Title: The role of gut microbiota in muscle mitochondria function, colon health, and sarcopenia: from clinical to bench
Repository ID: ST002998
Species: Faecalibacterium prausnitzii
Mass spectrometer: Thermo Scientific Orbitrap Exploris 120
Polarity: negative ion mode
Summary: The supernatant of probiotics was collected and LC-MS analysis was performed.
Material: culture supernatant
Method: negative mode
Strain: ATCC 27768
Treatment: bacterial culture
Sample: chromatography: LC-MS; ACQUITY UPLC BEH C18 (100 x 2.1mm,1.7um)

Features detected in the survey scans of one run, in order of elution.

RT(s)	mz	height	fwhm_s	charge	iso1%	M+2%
280	351.6	1.3e6	3	-	-	-
280	513.1	8.8e5	3	1	19	6
280	814.8	7.1e5	3	-	-	-
280	815.3	4.7e5	5	-	-	-
280	161.0	3.6e5	5	-	-	-
280	591.7	1.8e5	6	-	-	-
280	256.2	1.6e5	9	-	-	-
280	767.3	1.4e5	5	-	-	-
280	733.7	1.3e5	3	-	-	-
280	559.7	1.3e5	3	-	-	-
280	689.8	1.2e5	5	-	-	-
281	569.7	1.1e6	3	1	19	8
281	843.8	7.2e5	3	1	43	23
281	844.3	6.9e5	3	-	-	-
281	570.2	6.3e5	3	-	-	-
281	614.2	3.6e5	4	-	-	-
281	698.6	3.2e5	3	-	-	-
281	665.2	2.3e5	5	-	-	-
281	1048.4	2.3e5	3	-	-	-
281	1047.9	2.2e5	3	1	59	-
281	600.2	2.0e5	4	1	56	-
281	999.9	1.9e5	3	-	-	-
281	698.3	1.9e5	3	1	70	-
281	489.6	1.8e5	3	-	-	-
281	666.2	1.7e5	3	-	-	-
281	585.2	1.5e5	3	-	-	-
281	887.8	1.3e5	2	-	-	-
281	1000.4	1.3e5	3	-	-	-
281	666.6	1.3e5	3	-	-	-
281	412.6	1.2e5	2	-	-	-
282	579.2	1.7e6	3	1	9	-
282	704.6	9.7e5	3	-	-	-
282	1056.9	6.4e5	3	1	52	-
282	1057.4	6.4e5	3	1	29	-
282	704.9	5.7e5	3	-	-	-
282	656.2	4.2e5	3	-	-	-
282	692.2	4.0e5	3	-	-	-
282	656.5	3.6e5	2	-	-	-
282	984.8	3.6e5	2	1	46	-
282	587.7	3.3e5	3	1	36	-
282	692.7	2.5e5	3	-	-	-
282	985.3	2.4e5	3	-	-	-
282	858.3	2.0e5	3	-	-	-
282	858.8	1.9e5	3	-	-	-
282	588.2	1.8e5	5	-	-	-
282	754.7	1.8e5	3	-	-	-
282	527.8	1.7e5	6	-	-	-
282	735.7	1.3e5	3	-	-	-
282	846.3	1.3e5	3	-	-	-
282	469.2	1.2e5	7	-	-	-
282	975.8	1.1e5	4	-	-	-
282	854.8	9.7e5	3	1	21	-
282	855.3	6.1e5	3	-	-	-
282	352.1	5.7e5	4	-	-	-
282	705.2	5.7e5	4	1	27	-
282	823.8	3.4e5	3	-	-	-
282	569.9	2.1e5	2	-	-	-
282	352.6	1.9e5	3	-	-	-
282	1029.9	1.6e5	3	-	-	-
282	561.2	1.5e5	3	-	-	-
282	752.2	1.5e5	3	-	-	-
282	825.3	1.3e5	3	-	-	-
283	730.9	5.6e5	3	1	24	-
283	731.2	5.0e5	3	1	13	-
283	965.4	3.2e5	2	1	53	-
283	731.6	3.1e5	3	-	-	-
283	515.3	3.0e5	3	-	-	-
283	643.2	2.8e5	3	-	-	-
283	643.6	2.2e5	3	-	-	-
283	1096.9	2.0e5	4	1	69	-
283	686.3	1.6e5	3	-	-	-
283	787.3	1.5e5	3	-	-	-
283	959.7	1.4e5	3	-	-	-
283	744.7	1.3e5	3	-	-	-
283	630.7	1.3e5	6	-	-	-
283	643.9	1.3e5	2	-	-	-
283	959.9	1.3e5	3	-	-	-
283	685.9	1.3e5	3	-	-	-
284	654.2	2.4e5	2	-	-	-
284	683.2	1.1e5	3	-	-	-
284	618.7	1.6e6	3	1	17	-
284	619.2	8.6e5	3	-	-	-
284	894.8	2.5e5	3	1	27	-
284	895.3	1.7e5	3	-	-	-
284	863.8	1.6e5	3	1	68	-
284	596.2	1.2e5	7	-	-	-
285	291.1	2.9e5	15	-	-	-
285	314.9	1.9e5	3	-	-	-
286	190.0	1.2e6	14	-	-	-
286	405.1	2.8e5	5	-	-	-
286	295.0	2.2e5	15	-	-	-
286	91.0	1.7e5	55	-	-	-
287	159.0	4.8e5	14	-	-	-
288	255.2	4.3e5	12	1	23	-
288	613.3	1.5e5	5	-	-	-
288	402.2	1.2e5	4	-	-	-
288	347.2	1.9e6	5	1	12	-
288	156.1	1.3e6	6	1	7	-
288	271.1	6.6e5	9	-	-	-
288	554.3	5.5e5	3	1	32	-
